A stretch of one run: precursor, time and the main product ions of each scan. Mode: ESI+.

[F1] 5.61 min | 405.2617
+++ (> 50 %):
405.2645
++ (15–50 %):
223.0666
+ (≤ 15 %):
113.0655; 136.9318; 151.0223; 175.0365; 191.1821; 207.0415; 211.0813; 225.0461; 329.2875; 358.0779; 366.2324; 367.1887

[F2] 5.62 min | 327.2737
+++ (> 50 %):
77.0050; 95.0165; 327.2763
++ (15–50 %):
97.0477; 173.1011; 219.1804
+ (≤ 15 %):
95.0771; 109.0364; 109.0614; 113.0251; 189.1362; 285.1752; 296.7702; 310.3241

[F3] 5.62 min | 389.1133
+++ (> 50 %):
223.0654; 225.0456
++ (15–50 %):
191.0029; 207.0330; 209.0131; 224.0648; 226.0478; 227.0200; 299.0656
+ (≤ 15 %):
95.0188; 160.9566; 167.0500; 255.1226; 281.0538

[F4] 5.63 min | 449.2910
+++ (> 50 %):
449.2914
++ (15–50 %):
86.0951; 172.9864; 207.1029; 223.0636; 447.1256
+ (≤ 15 %):
134.9851; 195.9484; 287.0995; 296.0290; 323.1288; 324.0262; 361.0228; 409.2854

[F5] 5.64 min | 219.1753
+++ (> 50 %):
219.1748
+ (≤ 15 %):
81.0719; 95.0872; 102.0896; 115.9666; 117.9641; 120.0790; 135.9281; 147.0861; 157.0242; 163.1074; 167.0135; 177.9603; 213.0810

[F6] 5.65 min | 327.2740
+++ (> 50 %):
77.0057; 327.2731
++ (15–50 %):
95.0157
+ (≤ 15 %):
118.9574; 137.0562; 169.0281; 174.1027; 195.1004; 197.0480; 197.0765; 240.1309; 267.1278; 273.1802; 301.2524

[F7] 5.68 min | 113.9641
+++ (> 50 %):
113.9659
++ (15–50 %):
90.9491; 91.0002; 101.1305
+ (≤ 15 %):
85.0629; 89.0021; 90.0008; 98.9601; 99.0058; 111.0132

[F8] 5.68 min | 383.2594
+++ (> 50 %):
383.2565
++ (15–50 %):
365.2496
+ (≤ 15 %):
95.0156; 101.9742; 104.0719; 123.0793; 137.0988; 143.0155; 257.2609; 307.1502; 364.2568; 366.2555; 378.9034; 381.2609

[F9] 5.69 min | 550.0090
+++ (> 50 %):
115.9629
++ (15–50 %):
76.9339; 95.0117; 247.9359; 424.9857; 498.4809; 527.9890; 536.9888; 540.4996
+ (≤ 15 %):
117.9591; 133.9694; 223.0721; 229.9176; 501.0726

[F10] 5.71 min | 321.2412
+++ (> 50 %):
319.2288; 321.2409
+ (≤ 15 %):
85.1014; 123.0403; 139.0364; 145.9712; 151.1001; 223.2150; 256.1698; 268.1001; 275.1521; 285.1820; 301.0523

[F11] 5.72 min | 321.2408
+++ (> 50 %):
319.2257; 321.2404
+ (≤ 15 %):
108.0559; 132.9610; 137.1331; 166.1492; 167.0719; 207.1410; 223.1074; 235.1687; 263.1975; 269.0253; 281.2068; 319.1792

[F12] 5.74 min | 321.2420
+++ (> 50 %):
321.2419
++ (15–50 %):
319.2276
+ (≤ 15 %):
85.0288; 97.0632; 123.0822; 137.0562; 173.0526; 205.1932; 221.1957; 250.1455; 256.1010; 276.8952; 277.2675; 319.1512

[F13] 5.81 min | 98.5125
+++ (> 50 %):
87.0047; 96.0096; 97.0102
++ (15–50 %):
77.9978; 78.9994; 86.0067; 88.0059; 88.0243
+ (≤ 15 %):
76.0187; 84.0037; 85.0236; 86.9799; 90.9474; 95.0284

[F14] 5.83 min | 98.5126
+++ (> 50 %):
87.0043; 96.0100; 97.0089
++ (15–50 %):
88.0037
+ (≤ 15 %):
78.0001; 85.0221; 86.0084; 88.0225; 94.0299

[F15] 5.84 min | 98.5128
+++ (> 50 %):
87.0042; 96.0095; 97.0094
++ (15–50 %):
88.0043
+ (≤ 15 %):
74.9749; 79.0170; 85.0121; 88.0234; 94.0273

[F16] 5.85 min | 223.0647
+++ (> 50 %):
207.0298; 209.0124; 223.0622
++ (15–50 %):
110.0596; 118.9836; 151.0188; 152.9534; 169.0316; 171.0176; 183.0155; 190.9989; 200.9668; 210.0140; 212.9380

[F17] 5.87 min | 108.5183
+++ (> 50 %):
87.0039; 96.0097
+ (≤ 15 %):
77.0004; 77.9963; 80.0495; 88.0226; 92.0030; 93.0567; 95.0105; 95.9884; 98.0095; 99.0134; 105.0166; 106.0164

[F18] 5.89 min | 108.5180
+++ (> 50 %):
87.0047; 96.0099
++ (15–50 %):
95.0109
+ (≤ 15 %):
77.9955; 78.9999; 82.9966; 85.0077; 88.0043; 96.0348; 99.9490; 100.9900; 104.0347; 105.0152; 107.0127

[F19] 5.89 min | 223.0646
+++ (> 50 %):
191.0031; 223.0664
++ (15–50 %):
141.9616; 150.1525; 159.9687; 163.0750; 183.0192; 191.0803; 201.0983; 203.0195; 207.0349; 209.0184; 210.1289
+ (≤ 15 %):
198.0178

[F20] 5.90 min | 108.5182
+++ (> 50 %):
87.0043; 96.0096
+ (≤ 15 %):
76.9997; 80.9423; 85.0234; 86.0084; 88.0041; 95.0121; 95.0309; 97.0096; 97.9346; 105.0150; 106.0188; 106.0380

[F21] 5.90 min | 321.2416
+++ (> 50 %):
321.2432
++ (15–50 %):
319.2289
+ (≤ 15 %):
129.0936; 137.0428; 137.9254; 151.0723; 163.1484; 192.9655; 221.9417; 232.9329; 249.1905; 263.1988; 319.1667

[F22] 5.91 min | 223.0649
+++ (> 50 %):
115.9899; 207.0355; 223.0639
++ (15–50 %):
84.0916; 137.0825; 149.0195; 155.9735; 157.0291; 162.0027; 170.0389; 180.9673; 200.1050; 209.0179; 210.0127

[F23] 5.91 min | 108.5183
+++ (> 50 %):
87.0045; 96.0102
++ (15–50 %):
77.9993; 95.0121
+ (≤ 15 %):
85.0242; 86.0092; 88.0040; 98.0153; 99.0147; 100.0163; 104.0176; 106.0045; 106.0369

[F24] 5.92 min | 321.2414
+++ (> 50 %):
321.2397
++ (15–50 %):
319.2267
+ (≤ 15 %):
121.0444; 123.0410; 132.9631; 133.0880; 137.0583; 141.0522; 203.8014; 235.1734; 281.1171; 297.9323; 300.1794; 319.1941

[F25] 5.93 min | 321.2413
+++ (> 50 %):
319.2276; 321.2456
+ (≤ 15 %):
109.0989; 123.0395; 174.9495; 187.0569; 187.0742; 198.1758; 218.0423; 236.9628; 251.1861; 263.2036; 269.1434; 308.3070

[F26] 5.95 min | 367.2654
+++ (> 50 %):
367.2668
++ (15–50 %):
102.9782; 132.9323; 153.0026; 180.0752; 189.0096; 195.0581; 197.0056; 198.9109; 279.1464; 281.1355; 298.2396; 319.2050; 339.1504

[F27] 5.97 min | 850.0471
+++ (> 50 %):
808.0011
++ (15–50 %):
809.0058
+ (≤ 15 %):
227.9260; 245.9385; 246.9211; 299.9295; 543.9681; 675.9807; 810.0153; 850.0434

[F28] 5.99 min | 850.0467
+++ (> 50 %):
808.0006
+ (≤ 15 %):
175.9871; 245.9405; 246.9218; 248.9181; 299.9246; 675.9751; 809.0071; 850.0552

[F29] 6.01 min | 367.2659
+++ (> 50 %):
367.2635
++ (15–50 %):
171.0115
+ (≤ 15 %):
77.0061; 84.9616; 105.0692; 118.0327; 118.9943; 153.9368; 158.8997; 201.0417; 212.1492; 283.1260; 307.2075; 324.2471

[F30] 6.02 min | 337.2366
+++ (> 50 %):
335.2202; 337.2376
++ (15–50 %):
123.1181; 153.0524; 160.9919; 179.0688; 208.1006; 249.1816
+ (≤ 15 %):
121.0594; 139.0407; 167.1411; 208.9676; 221.1537; 223.0953

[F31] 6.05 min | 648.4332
+++ (> 50 %):
648.4349
++ (15–50 %):
121.0672; 131.0707; 133.0878; 177.1136; 193.1344; 225.0290; 256.0850; 277.2200; 319.2256; 321.2485; 337.2378; 351.2149; 413.9969

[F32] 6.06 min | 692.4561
+++ (> 50 %):
692.4581
++ (15–50 %):
121.0666; 147.0133; 149.0099; 192.8516; 195.0656; 215.0370; 233.1904; 298.9271; 319.2195; 321.2439; 581.0019; 685.8876; 689.3929

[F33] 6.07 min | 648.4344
+++ (> 50 %):
648.4344
++ (15–50 %):
148.0886; 177.1135; 214.0158; 277.2209; 337.2369; 367.2667; 438.1267
+ (≤ 15 %):
89.0618; 90.0620; 197.0774; 319.1588; 353.2018; 604.4215

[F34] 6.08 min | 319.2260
+++ (> 50 %):
319.2276
+ (≤ 15 %):
81.0720; 82.9476; 85.0949; 97.0634; 98.0587; 101.0628; 109.1041; 143.0938; 155.9366; 235.8731; 261.1390; 317.0800; 317.2187

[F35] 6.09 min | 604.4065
+++ (> 50 %):
604.4119
++ (15–50 %):
117.0552; 131.0732; 133.0890; 278.2210; 305.2489; 319.2099; 448.2694; 461.2290
+ (≤ 15 %):
161.0857; 177.1171; 275.0428; 277.2164; 321.2383

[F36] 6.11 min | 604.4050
+++ (> 50 %):
604.4081
++ (15–50 %):
152.0405; 161.0895; 176.9872; 185.9217; 192.9844; 275.2471; 278.2219; 281.8008; 319.1098; 321.2446; 333.1615; 447.2635; 448.2759

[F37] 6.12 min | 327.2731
+++ (> 50 %):
77.0054; 95.0162; 327.2737
+ (≤ 15 %):
78.0061; 113.0259; 114.0286; 117.0391; 123.1167; 125.1333; 137.1357; 141.0717; 249.2593; 281.2281; 309.2668

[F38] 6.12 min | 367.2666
+++ (> 50 %):
367.2641
++ (15–50 %):
365.2482
+ (≤ 15 %):
95.0150; 127.1110; 146.0068; 152.0500; 165.9317; 186.9837; 213.0049; 215.0653; 229.0802; 281.1092; 319.1429; 328.2688

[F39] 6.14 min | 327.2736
+++ (> 50 %):
77.0054; 95.0164; 327.2722
+ (≤ 15 %):
96.0144; 99.0623; 109.0335; 111.1162; 113.0267; 173.1057; 175.1181; 183.1205; 249.2604; 281.2264; 309.2625

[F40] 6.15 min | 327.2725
+++ (> 50 %):
77.0056; 95.0164; 327.2727
+ (≤ 15 %):
78.0053; 95.0874; 96.0146; 97.1037; 245.1990; 309.2465; 310.2667

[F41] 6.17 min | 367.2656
+++ (> 50 %):
367.2649
+ (≤ 15 %):
135.1192; 152.9830; 171.9807; 184.9835; 230.1128; 239.2446; 282.1071; 289.2032; 307.2246; 309.6616; 317.1809; 346.1603; 365.2715

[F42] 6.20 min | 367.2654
+++ (> 50 %):
367.2655
+ (≤ 15 %):
137.0053; 153.0044; 168.9898; 170.9528; 190.0249; 196.9442; 197.1570; 237.1084; 303.2723; 330.1664; 348.9340; 365.1624; 365.2437

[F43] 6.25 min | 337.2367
+++ (> 50 %):
139.0373
++ (15–50 %):
125.0212; 179.0719; 180.1082; 207.1354; 209.1120; 263.1984; 335.2175; 337.2347
+ (≤ 15 %):
134.1080; 140.0781; 253.0349; 276.8788; 335.1476

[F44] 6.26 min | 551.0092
+++ (> 50 %):
133.9704
++ (15–50 %):
95.0114; 96.0145; 115.9655; 135.9717; 223.0625; 281.0451; 355.0663; 411.8652; 507.9902; 527.9762; 528.0147; 536.9918; 537.9590

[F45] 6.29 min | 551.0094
+++ (> 50 %):
95.0127; 355.0718; 480.9873; 536.9979
++ (15–50 %):
115.9603; 117.9617; 123.0422; 133.9721; 135.9679; 229.9208; 371.1092; 507.4983; 526.9911; 527.9992

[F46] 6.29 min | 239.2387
+++ (> 50 %):
239.2392
++ (15–50 %):
132.9370
+ (≤ 15 %):
83.0861; 85.0664; 97.1023; 123.0443; 126.0943; 154.9913; 181.0810; 201.8620; 210.9193; 221.2431; 225.0654; 233.0736

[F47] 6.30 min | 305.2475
+++ (> 50 %):
305.2463
++ (15–50 %):
91.0539; 153.9419; 197.0140
+ (≤ 15 %):
89.0240; 134.9297; 135.0791; 146.1066; 149.9428; 153.0075; 195.0199; 206.7976; 223.1167; 295.9740

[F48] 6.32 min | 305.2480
+++ (> 50 %):
305.2480
++ (15–50 %):
136.9054; 137.0081; 157.0051; 239.1110; 293.2431; 303.2364
+ (≤ 15 %):
111.1165; 113.9707; 125.0395; 265.3064; 278.8186; 288.8963; 290.9022

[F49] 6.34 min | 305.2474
+++ (> 50 %):
305.2489
+ (≤ 15 %):
109.1020; 117.0736; 135.1151; 151.0044; 154.9261; 161.0609; 163.0155; 169.0419; 205.1029; 223.1330; 229.9034; 233.0303; 259.1655

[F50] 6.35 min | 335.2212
+++ (> 50 %):
165.0513; 335.2238
++ (15–50 %):
97.0168; 109.0241; 121.0624; 123.0822; 125.0214; 179.0637; 235.1297; 251.9482; 319.2372; 331.2221; 333.2115; 333.3301

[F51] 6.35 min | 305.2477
+++ (> 50 %):
305.2475
++ (15–50 %):
221.0478; 239.1185
+ (≤ 15 %):
87.0825; 91.0550; 113.0266; 133.9255; 135.9258; 155.0832; 163.0793; 180.0286; 187.1201; 258.9890; 289.1064

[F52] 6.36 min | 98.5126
+++ (> 50 %):
87.0043; 96.0098; 97.0108
++ (15–50 %):
77.9980; 86.0078; 88.0034
+ (≤ 15 %):
79.0001; 88.0265; 90.9468; 95.0133

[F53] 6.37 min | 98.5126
+++ (> 50 %):
87.0044; 96.0102; 97.0108
++ (15–50 %):
88.0050
+ (≤ 15 %):
79.0009; 82.9978; 83.9987; 95.0126

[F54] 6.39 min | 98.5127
+++ (> 50 %):
87.0050; 96.0089; 97.0104
++ (15–50 %):
88.0043
+ (≤ 15 %):
77.9998; 79.0023; 79.0254; 82.9954; 86.0059; 88.0192; 94.0316

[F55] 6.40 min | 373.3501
+++ (> 50 %):
331.3054
++ (15–50 %):
91.0580; 147.0880; 332.3054
+ (≤ 15 %):
77.0042; 93.0355; 95.0136; 103.0087; 121.0722; 131.0945; 248.9387; 313.2958; 344.2143; 349.3184

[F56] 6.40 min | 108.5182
+++ (> 50 %):
87.0047; 96.0096
++ (15–50 %):
77.9981; 86.0073; 97.0098; 98.0143; 105.0139
+ (≤ 15 %):
85.0074; 89.0048; 94.0111; 95.0100; 104.0188; 106.0154; 107.0001

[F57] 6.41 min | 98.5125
+++ (> 50 %):
87.0047; 96.0109; 97.0090
++ (15–50 %):
88.0046
+ (≤ 15 %):
77.9995; 81.0424; 85.0250; 88.9526; 89.0044; 89.9995; 96.0780

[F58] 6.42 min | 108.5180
+++ (> 50 %):
87.0045; 96.0099
++ (15–50 %):
106.0151
+ (≤ 15 %):
77.0017; 79.0002; 86.0069; 88.0029; 90.9022; 95.0126; 97.0099; 98.0149; 99.0147; 105.0164; 107.0120

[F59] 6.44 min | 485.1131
+++ (> 50 %):
485.1145
+ (≤ 15 %):
103.0383; 137.0594; 144.0597; 149.0927; 181.9304; 206.9240; 209.0090; 209.0400; 225.0474; 328.9354; 368.2891; 387.2058; 441.1964

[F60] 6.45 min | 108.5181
+++ (> 50 %):
87.0048; 96.0098
++ (15–50 %):
98.0137; 106.0144
+ (≤ 15 %):
78.0001; 78.9994; 89.9078; 90.9027; 94.0111; 95.0292; 97.0142; 105.0386; 106.0388; 107.0125

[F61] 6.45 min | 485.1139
+++ (> 50 %):
485.1110
+ (≤ 15 %):
85.1009; 120.9969; 127.0961; 151.0100; 184.1436; 207.0222; 211.0703; 225.0466; 275.1303; 299.0702; 300.0864; 301.0358; 369.2837

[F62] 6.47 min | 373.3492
+++ (> 50 %):
331.3069
++ (15–50 %):
75.0256; 77.0046; 95.0163; 313.2952; 332.3073; 349.3215
+ (≤ 15 %):
101.0455; 135.0845; 153.0882; 179.9992; 204.9687; 333.2954; 341.8741

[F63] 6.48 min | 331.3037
+++ (> 50 %):
77.0052; 95.0158; 117.0720; 331.3009
++ (15–50 %):
75.0249; 85.0434; 131.0901; 137.0068; 147.0833; 161.1008; 171.0107; 249.2582; 269.0419; 303.2706

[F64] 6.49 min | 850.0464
+++ (> 50 %):
807.9969
++ (15–50 %):
675.9970; 808.9958
+ (≤ 15 %):
175.9890; 212.9156; 226.9171; 228.9140; 245.9391; 247.9351; 451.9683; 523.9531; 635.9684; 810.0079; 850.0484

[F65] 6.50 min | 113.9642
+++ (> 50 %):
90.9484; 113.9650
++ (15–50 %):
102.9564; 106.0133
+ (≤ 15 %):
86.0590; 86.9415; 88.9429; 98.0094; 99.0064; 100.8554; 100.9472; 108.0114

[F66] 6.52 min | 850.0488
+++ (> 50 %):
808.0023
++ (15–50 %):
809.0037
+ (≤ 15 %):
245.9378; 563.9741; 655.9865; 675.9868; 809.9992; 850.0566

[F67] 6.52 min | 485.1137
+++ (> 50 %):
485.1163
+ (≤ 15 %):
171.0134; 192.8838; 195.1001; 212.0979; 224.9069; 225.0446; 225.0668; 227.0420; 239.1182; 267.0252; 323.1623; 343.1955; 482.6673

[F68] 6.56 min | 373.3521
+++ (> 50 %):
331.3069
++ (15–50 %):
77.0044; 95.0167; 111.0620; 313.2913; 314.2918; 332.3078; 349.3153
+ (≤ 15 %):
75.0253; 113.0286; 117.0755; 147.0862; 285.0070; 333.3090

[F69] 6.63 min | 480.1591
+++ (> 50 %):
223.0648; 225.0440; 299.0669
++ (15–50 %):
191.0002; 192.0013; 207.0321; 224.0672; 228.0206; 300.0606; 356.0682; 371.1065
+ (≤ 15 %):
227.0242; 297.0891; 355.0774

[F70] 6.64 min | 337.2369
+++ (> 50 %):
125.0212
++ (15–50 %):
139.0366; 165.0562
+ (≤ 15 %):
93.0717; 105.0702; 143.0340; 157.0126; 181.0320; 207.1756; 291.1545; 295.2277; 299.0965; 302.9911; 307.9124

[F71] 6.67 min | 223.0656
+++ (> 50 %):
207.0356; 209.0126; 223.0668
++ (15–50 %):
133.0119; 141.9611; 180.9781; 191.0000; 194.9936; 200.9740; 205.1391; 210.0160; 221.1497
+ (≤ 15 %):
158.9604; 200.0695

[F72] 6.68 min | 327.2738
+++ (> 50 %):
327.2731
++ (15–50 %):
77.0055
+ (≤ 15 %):
95.0174; 98.9843; 117.0381; 121.0314; 127.0556; 131.0525; 183.1285; 213.8631; 216.8795; 228.8740; 251.9098; 262.9231

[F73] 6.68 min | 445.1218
+++ (> 50 %):
359.0305
++ (15–50 %):
91.0565; 149.0460; 225.0422; 324.9857; 360.0299; 361.0319
+ (≤ 15 %):
131.0333; 132.1095; 145.1191; 167.0538; 176.9834; 227.0213; 237.1157

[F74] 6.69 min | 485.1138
+++ (> 50 %):
485.1141
+ (≤ 15 %):
191.9999; 192.9970; 206.9539; 207.0357; 211.0044; 223.0663; 225.0607; 226.0457; 227.0426; 283.0546; 301.0656; 302.0654; 356.0838

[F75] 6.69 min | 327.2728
+++ (> 50 %):
327.2749
++ (15–50 %):
77.0058
+ (≤ 15 %):
84.9596; 95.0158; 97.0468; 105.0416; 113.0637; 117.0373; 121.0324; 123.1105; 145.0715; 189.0244; 250.0222; 279.9078

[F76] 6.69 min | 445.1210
+++ (> 50 %):
149.0465; 359.0367
++ (15–50 %):
80.9517; 132.1021; 167.0534; 196.9265; 209.1113; 260.0341; 341.0192; 360.0361; 361.0417; 389.2961; 427.3511; 430.0828

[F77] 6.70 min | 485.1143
+++ (> 50 %):
485.1136
+ (≤ 15 %):
170.0553; 197.9231; 223.0667; 225.0610; 227.0420; 249.9945; 286.0338; 299.0649; 300.0686; 301.0591; 357.0714; 358.0827; 468.4153

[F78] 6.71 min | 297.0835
+++ (> 50 %):
81.0710; 83.0867; 85.0658; 111.0494; 171.0179; 207.0310; 225.0424; 229.1916; 250.8921; 256.2681; 266.9985; 280.8578; 283.0317; 295.1563

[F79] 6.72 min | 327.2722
+++ (> 50 %):
327.2748
++ (15–50 %):
77.0044; 95.0163
+ (≤ 15 %):
95.0887; 131.0539; 135.0450; 145.0684; 243.8845; 255.1202; 258.8786; 264.1393; 281.9027; 292.9939; 309.2651

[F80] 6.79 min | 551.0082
+++ (> 50 %):
95.0110; 115.9643; 117.9618; 133.9749; 355.0726
++ (15–50 %):
167.9415; 191.0160; 225.0428; 227.0247; 234.8445; 323.1797; 442.4364; 527.9923; 536.9980

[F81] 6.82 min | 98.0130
+++ (> 50 %):
87.0041; 96.0098
++ (15–50 %):
86.0079; 95.0079
+ (≤ 15 %):
77.9983; 81.9378; 83.9954; 88.0061; 93.0015; 98.0099

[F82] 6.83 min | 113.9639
+++ (> 50 %):
113.9654
++ (15–50 %):
80.9953; 81.9964; 90.0023; 90.9488; 97.0110; 99.0070; 100.0067; 108.0121; 109.0123
+ (≤ 15 %):
84.9466; 95.9974; 97.0655; 98.9554

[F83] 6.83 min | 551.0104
+++ (> 50 %):
95.0110; 115.9627
++ (15–50 %):
223.0685; 229.0013; 247.9328; 268.9193; 299.0569; 416.0075; 441.4901; 481.0008; 481.4985; 482.0028; 537.0065; 537.5108

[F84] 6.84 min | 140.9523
+++ (> 50 %):
140.9509
++ (15–50 %):
97.0091; 113.0969; 117.0287; 117.9617; 118.9718; 131.0203
+ (≤ 15 %):
81.0682; 84.9828; 98.9860; 114.9731; 121.9569; 133.9731

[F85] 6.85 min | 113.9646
+++ (> 50 %):
99.0060; 113.9632
++ (15–50 %):
90.0003; 90.9468; 109.0119; 110.0155
+ (≤ 15 %):
83.9965; 98.0002; 99.0490; 100.0077; 101.0273; 102.0101; 106.0123; 108.0119

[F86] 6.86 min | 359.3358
+++ (> 50 %):
79.0206; 89.0428; 359.3339
++ (15–50 %):
117.0731; 133.9294; 162.0247; 177.9272; 189.1100; 201.9715; 228.9172; 241.1432; 241.2059; 250.2993; 311.3149

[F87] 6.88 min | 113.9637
+++ (> 50 %):
90.0007; 108.0120; 113.9639
++ (15–50 %):
80.9943; 88.0053; 89.0008; 90.9494; 97.0101; 98.0097; 98.9609; 99.0020; 100.0075; 100.9438; 109.0113

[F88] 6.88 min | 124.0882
+++ (> 50 %):
124.0878
+ (≤ 15 %):
79.0492; 81.0137; 81.0742; 83.0614; 84.9441; 84.9598; 93.9457; 95.0494; 99.9496; 107.0625; 115.9642; 116.9720

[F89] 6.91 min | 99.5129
+++ (> 50 %):
88.0050; 97.0099
++ (15–50 %):
87.0049; 89.0015; 96.0095; 98.0080
+ (≤ 15 %):
78.0003

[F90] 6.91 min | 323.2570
+++ (> 50 %):
137.0604; 323.2600
++ (15–50 %):
80.0241; 108.0560; 179.1049; 226.1384; 261.8958; 285.2823; 321.2483
+ (≤ 15 %):
135.9274; 150.1031; 230.8767; 278.1042; 279.1015

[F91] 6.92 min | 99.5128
+++ (> 50 %):
97.0100
++ (15–50 %):
87.0041; 88.0050; 96.0104; 98.0077
+ (≤ 15 %):
77.9996; 78.9984; 81.9378; 89.0034

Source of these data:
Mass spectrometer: maXis
Run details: run type: blank
Data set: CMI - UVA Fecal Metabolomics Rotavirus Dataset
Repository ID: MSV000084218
